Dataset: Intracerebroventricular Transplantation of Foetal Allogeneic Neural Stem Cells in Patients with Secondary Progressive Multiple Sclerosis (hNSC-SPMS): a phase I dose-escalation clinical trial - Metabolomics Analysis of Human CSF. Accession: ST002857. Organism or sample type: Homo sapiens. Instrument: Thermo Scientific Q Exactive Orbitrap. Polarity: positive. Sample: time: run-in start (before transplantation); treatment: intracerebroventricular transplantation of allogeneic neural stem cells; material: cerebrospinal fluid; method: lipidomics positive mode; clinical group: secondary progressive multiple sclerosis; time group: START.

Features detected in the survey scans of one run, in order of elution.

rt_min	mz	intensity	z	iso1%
1.64	471.0602	1.1e5	-	-
1.64	397.2927	1.1e5	-	-
1.64	411.2505	1.1e5	-	-
1.64	271.0655	9.2e4	-	-
1.64	327.1469	5.1e4	-	-
1.66	332.3310	9.5e4	-	-
1.66	632.1907	6.4e4	-	-
1.69	669.2206	1.1e5	-	-
1.69	461.2891	4.2e4	-	-
1.69	670.2423	3.7e4	-	-
1.71	387.3101	2.4e5	-	-
1.71	613.1457	9.8e4	-	-
1.71	614.1448	7.6e4	-	-
1.71	171.1490	5.4e4	-	-
1.71	556.4416	4.5e4	-	-
1.71	452.3943	4.4e4	-	-
1.71	274.2738	3.5e4	-	-
1.73	635.1283	2.4e5	1	45
1.73	595.1367	1.6e5	1	43
1.73	651.1020	1.3e5	1	42
1.73	344.9845	5.0e4	-	-
1.73	186.9952	4.9e4	-	-
1.73	269.2109	4.8e4	-	-
1.73	206.0273	4.1e4	-	-
1.73	128.1070	3.2e4	-	-
1.75	447.0997	1.7e5	1	36
1.75	542.1027	8.0e4	-	-
1.75	341.3052	6.6e4	-	-
1.75	297.2785	5.4e4	-	-
1.75	299.2575	5.3e4	-	-
1.75	512.4154	5.2e4	-	-
1.75	241.0358	4.6e4	-	-
1.75	361.1020	3.7e4	-	-
1.77	539.1279	1.1e5	-	-
1.77	597.1810	8.0e4	1	50
1.77	336.3258	6.2e4	-	-
1.77	354.3362	5.2e4	-	-
1.77	467.2621	4.2e4	-	-
1.77	670.2190	3.9e4	-	-
1.79	521.1177	1.9e5	1	43
1.79	496.3402	9.2e4	-	-
1.79	204.0899	4.6e4	-	-
1.79	140.9856	3.5e4	-	-
1.81	308.0256	1.6e5	-	-
1.81	226.1093	5.3e4	-	-
1.81	265.1676	4.6e4	-	-
1.81	158.0488	4.0e4	-	-
1.81	222.0550	3.5e4	-	-
1.83	339.0387	1.5e5	-	-
1.83	266.9896	1.3e5	-	-
1.83	325.0218	9.2e4	-	-
1.83	424.3634	7.8e4	-	-
1.83	291.0382	5.7e4	-	-
1.85	354.2847	9.3e4	-	-
1.85	522.3553	9.1e4	-	-
1.85	580.1046	8.8e4	-	-
1.85	195.1226	8.2e4	-	-
1.85	570.4576	6.7e4	-	-
1.87	422.1335	2.5e5	-	-
1.87	632.1525	1.3e5	1	62
1.89	385.2432	2.2e5	-	-
1.89	303.2528	1.9e5	-	-
1.89	269.0865	1.1e5	-	-
1.91	133.0134	2.5e5	-	-
1.91	252.0347	2.5e5	-	-
1.91	230.9806	2.5e5	-	-
1.91	213.0784	2.5e5	-	-
1.91	287.0965	2.5e5	-	-
1.91	152.0236	2.3e5	-	-
1.91	192.9797	2.2e5	-	-
1.91	177.1252	1.9e5	-	-
1.91	288.0788	1.9e5	-	-
1.91	235.1178	1.9e5	-	-
1.91	433.0840	1.8e5	-	-
1.91	522.2042	1.8e5	-	-
1.91	324.9853	1.5e5	-	-
1.91	254.0141	1.5e5	-	-
1.91	171.0314	1.5e5	-	-
1.91	208.0399	1.5e5	-	-
1.91	289.0761	1.5e5	-	-
1.91	285.0443	1.4e5	-	-
1.91	170.0341	1.3e5	-	-
1.91	134.6393	1.3e5	-	-
1.91	153.0033	1.3e5	-	-
1.91	147.0624	1.3e5	-	-
1.91	253.9964	1.3e5	-	-
1.91	265.0185	1.2e5	-	-
1.91	194.0298	1.2e5	-	-
1.91	361.1160	1.2e5	-	-
1.91	511.1864	1.2e5	-	-
1.91	445.3836	1.2e5	-	-
1.91	193.0501	1.1e5	-	-
1.91	536.2200	1.1e5	-	-
1.91	526.4313	1.1e5	-	-
1.91	178.4753	1.0e5	-	-
1.91	286.0090	1.0e5	-	-
1.91	271.0656	9.2e4	-	-
1.91	206.0438	8.0e4	-	-
1.91	248.9816	7.8e4	-	-
1.91	221.0848	6.6e4	-	-
1.91	177.1014	6.0e4	-	-
1.93	238.0780	2.4e5	-	-
1.93	239.0759	1.7e5	-	-
1.93	375.0770	1.3e5	-	-
1.93	181.0710	1.2e5	-	-
1.93	253.0165	1.2e5	-	-
1.93	248.9876	1.2e5	-	-
1.93	462.8567	1.1e5	-	-
1.93	163.0607	9.9e4	-	-
1.93	329.0354	9.7e4	-	-
1.93	482.4044	9.6e4	-	-
1.93	247.0118	9.3e4	-	-
1.93	176.9848	8.0e4	-	-
1.93	295.1750	7.1e4	-	-
1.95	709.1480	2.3e5	-	-
1.95	745.2181	2.2e5	1	62
1.95	725.1211	1.5e5	-	-
1.95	345.0675	1.1e5	-	-
1.95	711.1459	9.2e4	-	-
1.95	438.3786	6.5e4	-	-
1.97	326.9649	2.6e5	-	-
1.97	605.1778	2.5e5	1	58
1.97	401.0755	2.4e5	-	-
1.97	523.0690	2.3e5	-	-
1.97	357.0487	2.1e5	1	21
1.97	344.9766	1.8e5	-	-
1.97	382.0437	1.8e5	-	-
1.97	491.1254	1.2e5	-	-
1.97	419.0854	9.4e4	-	-
1.97	361.0070	8.3e4	-	-
1.99	433.0473	1.0e5	-	-
2.01	420.1533	2.2e5	-	-
2.01	471.0598	1.7e5	-	-
2.01	531.2741	1.6e5	-	-
2.01	466.1040	1.4e5	-	-
2.01	695.0941	1.4e5	-	-
2.01	636.1282	5.9e4	-	-
2.03	285.2980	9.7e4	-	-
2.03	540.4466	7.5e4	-	-
2.03	392.1085	7.0e4	-	-
2.03	262.9811	5.1e4	-	-
2.05	684.2549	1.1e5	-	-
2.05	283.0387	5.5e4	-	-
2.08	563.0906	1.2e5	-	-
2.08	244.1027	5.9e4	-	-
2.10	387.3099	2.4e5	-	-
2.10	542.1022	7.9e4	-	-
2.10	427.3032	6.7e4	-	-
2.12	674.4623	1.3e5	-	-
2.14	724.4083	2.4e5	-	-
2.14	659.2875	2.2e5	-	-
2.14	778.2101	1.6e5	-	-
2.14	819.2359	1.4e5	1	69
2.14	597.1146	1.0e5	-	-
2.14	341.3053	7.6e4	-	-
2.14	261.1480	6.6e4	-	-
2.16	449.3364	2.3e5	1	28
2.16	478.3882	1.7e5	-	-
2.16	555.5381	1.3e5	-	-
2.16	612.2165	1.0e5	-	-
2.16	613.2192	8.2e4	-	-
2.16	336.3260	6.9e4	-	-
2.16	343.0499	6.4e4	-	-
2.16	325.0215	5.9e4	-	-
2.18	554.5378	2.1e5	-	-
2.18	308.0255	1.5e5	-	-
2.18	267.9979	1.4e5	-	-
2.18	619.1405	1.3e5	-	-
2.18	610.2382	1.3e5	1	59
2.18	266.9891	1.1e5	-	-
2.18	339.0387	1.1e5	-	-
2.18	563.1652	9.1e4	-	-
2.18	370.3547	8.0e4	-	-
2.18	301.0657	6.6e4	-	-
2.18	139.1227	4.7e4	-	-
2.20	475.0026	2.5e5	-	-
2.20	491.0355	1.6e5	-	-
2.20	507.0653	1.2e5	-	-
2.20	598.1360	1.2e5	-	-
2.20	429.2517	7.9e4	-	-
2.20	435.2568	7.3e4	-	-
2.20	354.3355	7.1e4	-	-
2.20	263.1337	5.1e4	-	-
2.20	329.0068	3.7e4	-	-
2.22	572.1481	1.2e5	-	-
2.24	686.1861	1.4e5	-	-
2.24	730.2444	6.3e4	-	-
2.26	644.1876	1.0e5	-	-
2.26	341.0036	5.5e4	-	-
2.28	238.0778	2.2e5	-	-
2.28	181.0710	1.9e5	-	-
2.28	515.1027	1.8e5	-	-
2.28	545.0799	1.8e5	1	47
2.28	239.0759	1.7e5	-	-
2.28	522.2046	1.5e5	-	-
2.28	163.0603	1.2e5	-	-
2.28	444.3798	1.2e5	-	-
2.28	710.1470	1.2e5	-	-
2.28	360.3234	1.1e5	-	-
2.28	526.0944	1.1e5	-	-
2.28	311.0977	8.8e4	-	-
2.28	489.0553	7.7e4	-	-
2.30	228.1957	1.9e5	-	-
2.30	689.1631	1.4e5	-	-
2.30	709.1476	1.1e5	-	-
2.30	374.0800	1.0e5	-	-
2.30	521.1172	6.2e4	-	-
2.32	226.1797	3.8e4	-	-
2.32	271.2265	3.5e4	-	-
2.34	401.0754	2.6e5	1	27
2.34	561.0977	2.5e5	1	44
2.34	432.0682	2.1e5	-	-
2.34	382.0438	2.1e5	-	-
2.34	947.2357	2.0e5	1	92
2.34	523.0684	1.9e5	-	-
2.34	344.9764	1.8e5	-	-
2.34	475.1851	1.8e5	-	-
2.34	627.1615	1.7e5	-	-
2.34	695.0942	1.6e5	-	-
2.34	357.0499	1.6e5	-	-
2.34	567.1175	1.5e5	-	-
2.34	491.1254	1.4e5	-	-
2.34	433.0470	1.3e5	-	-
2.34	696.0969	1.2e5	-	-
2.34	589.0987	1.2e5	-	-
2.34	433.0654	1.1e5	-	-
2.34	419.0851	1.1e5	-	-
2.34	343.0144	9.7e4	-	-
2.34	324.9864	9.6e4	-	-
2.34	361.0071	9.3e4	-	-
2.34	583.0820	9.2e4	-	-
2.34	586.1490	8.3e4	-	-
2.36	415.3409	1.1e5	-	-
2.36	655.1024	9.6e4	-	-
2.36	342.9973	5.3e4	-	-
2.36	167.0483	4.5e4	-	-
2.36	203.0763	3.9e4	-	-
2.36	363.2530	3.9e4	-	-
2.36	140.9856	3.8e4	-	-
2.36	332.1192	3.7e4	-	-
2.38	655.1309	2.7e5	1	39
2.38	243.0709	2.4e5	-	-
2.38	627.7596	1.4e5	-	-
2.38	628.6384	9.9e4	-	-
2.38	392.1089	6.6e4	-	-
2.38	166.0514	3.1e4	-	-
2.40	782.1900	1.2e5	-	-
2.40	698.2731	6.2e4	-	-
2.40	684.2567	5.2e4	-	-
2.40	399.3462	4.4e4	-	-
2.42	302.0579	3.9e4	-	-
2.45	412.0937	3.5e4	-	-
2.47	310.3103	1.4e5	1	28
2.47	381.2974	1.0e5	-	-
2.47	779.2095	1.0e5	-	-
2.47	416.2152	3.3e4	-	-
2.49	596.2232	1.4e5	1	48
2.49	523.1340	1.2e5	-	-
2.49	655.1678	6.6e4	-	-
2.49	619.0970	5.6e4	1	53
2.49	337.0750	4.3e4	-	-
2.49	187.1442	3.4e4	-	-
2.49	598.2001	2.7e4	-	-
2.51	505.1051	1.3e5	1	36
2.51	447.3466	1.2e5	1	38
2.51	262.9817	5.6e4	-	-
2.51	329.0069	5.0e4	-	-
2.51	468.3898	2.6e4	-	-
2.53	651.1019	1.7e5	1	54
2.53	716.2282	1.5e5	1	72
2.53	507.0664	1.3e5	-	-
2.53	491.0349	1.2e5	-	-
2.53	436.3422	9.5e4	-	-
2.53	579.1961	9.1e4	1	45
2.53	700.2516	6.2e4	-	-
2.53	639.1618	5.7e4	-	-
2.53	840.1558	4.6e4	1	74
2.53	190.0498	3.6e4	-	-
2.55	685.1865	2.5e5	1	54
2.55	730.2446	2.2e5	1	58
2.55	429.2401	2.0e5	1	27
2.55	261.1484	8.6e4	-	-
2.55	803.5417	7.3e4	-	-
2.55	695.1380	6.5e4	-	-
2.55	492.4046	6.4e4	-	-
2.55	495.2695	4.4e4	-	-
2.55	438.3791	3.0e4	-	-
2.55	313.1435	2.7e4	-	-
2.57	694.1366	7.9e4	-	-
2.57	259.1903	5.7e4	-	-
2.59	595.1566	6.6e4	-	-
2.59	302.0582	2.6e4	-	-
2.61	521.1176	5.0e4	-	-
2.61	508.1898	4.5e4	-	-
2.61	273.1673	2.9e4	-	-
2.61	344.9852	2.6e4	-	-
2.64	688.1605	2.4e5	1	69
2.64	312.3260	5.5e4	-	-
2.64	729.1871	4.8e4	-	-
2.66	360.3237	2.0e5	1	21
2.66	669.1547	8.9e4	1	57
2.66	647.1651	5.4e4	-	-
2.66	396.3948	3.2e4	-	-
2.66	247.1666	2.9e4	-	-
2.66	634.1491	2.5e4	-	-
2.66	297.2427	2.0e4	-	-
2.66	403.1270	1.5e4	-	-
2.68	321.3153	8.0e4	-	-
2.68	389.0154	2.4e4	-	-
2.68	154.1201	2.2e4	-	-
2.68	148.1333	2.0e4	-	-
2.70	419.3155	1.3e5	1	29
2.70	781.1890	1.2e5	1	75
2.70	173.1286	5.0e4	-	-
2.70	368.4250	3.8e4	-	-
2.70	441.2970	2.9e4	-	-
2.72	780.1899	9.5e4	-	-
2.72	154.0976	2.0e4	-	-
2.75	424.3635	1.6e4	-	-
2.75	204.9935	1.4e4	-	-
2.75	183.1130	1.4e4	-	-
2.77	366.3733	1.2e5	1	23
2.77	803.2070	5.4e4	1	50
2.77	745.1536	4.2e4	1	73
2.77	433.3315	4.0e4	-	-
2.77	521.1834	3.9e4	-	-
2.77	633.1927	3.2e4	-	-
2.77	614.1642	2.5e4	-	-
2.79	473.2649	5.9e4	-	-
2.79	767.1360	2.3e4	-	-
2.79	583.2078	2.3e4	-	-
2.79	452.3948	1.9e4	-	-
2.79	279.2321	1.9e4	-	-
2.79	277.1761	1.6e4	-	-
2.81	716.2290	2.1e5	1	61
2.81	891.2775	1.7e5	1	85
2.81	850.2507	1.5e5	1	76
2.81	757.2555	1.1e5	1	66
2.81	519.3438	2.3e4	-	-
2.81	155.1179	1.9e4	-	-
2.83	953.2232	4.0e4	1	85
2.83	912.1967	3.3e4	-	-
2.83	913.1976	3.3e4	1	76
2.85	447.3470	1.7e5	1	34
2.85	505.4002	5.0e4	1	42
2.85	469.3292	3.4e4	-	-
2.85	340.3577	2.6e4	-	-
2.85	526.4317	2.6e4	-	-
2.85	474.2681	2.0e4	-	-
2.88	133.1418	2.1e4	-	-
2.88	186.1490	1.8e4	-	-
2.90	685.1849	3.4e4	-	-
2.90	425.3626	2.4e4	-	-
2.90	597.1355	2.1e4	-	-
2.90	512.4158	1.6e4	-	-
2.92	707.1696	2.1e4	-	-
2.92	655.1944	1.9e4	-	-
2.94	721.5067	2.3e5	1	49
2.94	663.4537	1.7e5	-	-
2.94	750.5583	6.5e4	1	63
2.96	244.1032	4.6e4	-	-
2.96	185.0858	4.3e4	-	-
2.96	162.0666	2.5e4	-	-
2.98	326.0937	9.1e4	1	32
2.98	222.1243	2.8e4	-	-
2.98	285.0666	2.8e4	-	-
2.98	325.0233	2.7e4	-	-
2.98	222.0051	2.6e4	-	-
2.98	183.0117	2.2e4	-	-
2.98	343.0734	1.8e4	-	-
2.98	226.1088	1.7e4	-	-
3.01	179.0765	6.2e4	-	-
3.01	394.3462	3.9e4	-	-
3.01	304.0789	2.8e4	-	-
3.03	199.9992	1.4e5	-	-
3.03	204.1138	1.3e5	-	-
3.03	241.0858	1.2e5	-	-
3.03	367.0703	5.6e4	-	-
3.03	198.9891	2.9e4	-	-
3.03	202.1289	2.7e4	-	-
3.03	206.0276	2.4e4	-	-
3.03	368.0716	2.4e4	-	-
3.03	186.0857	2.1e4	-	-
3.03	459.2856	2.1e4	-	-
3.03	237.0647	1.9e4	-	-
3.03	175.9854	1.9e4	-	-
3.05	142.0350	6.2e4	-	-
3.05	760.5847	4.9e4	-	-
3.05	195.0542	3.4e4	-	-
3.05	319.0917	2.4e4	-	-
3.05	341.0016	1.9e4	-	-
3.05	183.0481	1.8e4	-	-
3.05	156.0332	1.7e4	-	-
3.07	345.1247	2.7e5	-	-
3.07	264.1722	1.1e5	1	17
3.07	347.1216	7.4e4	-	-
3.07	263.1343	7.2e4	-	-
3.07	237.1011	6.2e4	-	-
3.07	241.0360	6.1e4	-	-
3.07	260.0808	3.3e4	-	-
